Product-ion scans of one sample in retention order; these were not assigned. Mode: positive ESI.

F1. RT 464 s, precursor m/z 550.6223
strong (>30%): 313.183 550.628
medium (5-30%): 263.202 296.338 298.347 314.191
weak (<5%): 257.102 341.327 381.469 529.470

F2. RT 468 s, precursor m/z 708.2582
strong (>30%): 667.237 668.234 669.229
medium (5-30%): 301.021 383.084 433.118 607.390 651.206 670.229 685.243

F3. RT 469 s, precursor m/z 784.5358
strong (>30%): 122.095
medium (5-30%): 123.096 124.088 495.263

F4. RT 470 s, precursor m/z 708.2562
strong (>30%): 667.236 669.233
medium (5-30%): 317.030 333.067 479.073 651.204 653.209 668.248 670.229 671.221

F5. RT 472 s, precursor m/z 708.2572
strong (>30%): 667.233 668.235 669.229
medium (5-30%): 223.049 317.034 333.051 383.073 495.259 653.196 670.222

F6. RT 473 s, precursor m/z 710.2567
strong (>30%): 667.231 669.233
medium (5-30%): 299.021 383.085 415.107 495.256 607.383 651.196 653.208 668.243

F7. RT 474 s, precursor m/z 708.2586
strong (>30%): 383.079 667.239 668.242 669.236
medium (5-30%): 299.029 435.119 551.329 607.392 663.450 685.250

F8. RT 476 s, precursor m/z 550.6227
strong (>30%): 298.352 299.351 313.181
medium (5-30%): 260.169 277.144 296.338 435.219 506.396 529.885 547.901

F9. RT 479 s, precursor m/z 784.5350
strong (>30%): 122.096
medium (5-30%): 123.093 124.091 125.084 495.275 551.344
weak (<5%): 433.131 608.407 663.455

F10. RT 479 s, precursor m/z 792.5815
strong (>30%): 129.103 130.159
medium (5-30%): 77.962 130.105 131.114 132.167 185.181 198.986 473.080 686.416

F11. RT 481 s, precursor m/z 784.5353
strong (>30%): 122.096
medium (5-30%): 123.091 124.085 271.062 297.371 439.204 496.242 630.564 663.466
weak (<5%): 317.918

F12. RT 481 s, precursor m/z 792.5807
strong (>30%): 129.103 130.158
medium (5-30%): 128.134 131.162 273.196 286.179 440.214 457.240
weak (<5%): 129.984 260.159

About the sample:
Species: Pseudomonas aeruginosa
MS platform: microTOF LC
Sample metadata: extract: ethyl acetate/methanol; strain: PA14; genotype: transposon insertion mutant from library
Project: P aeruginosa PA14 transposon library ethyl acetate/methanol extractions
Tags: proteomics
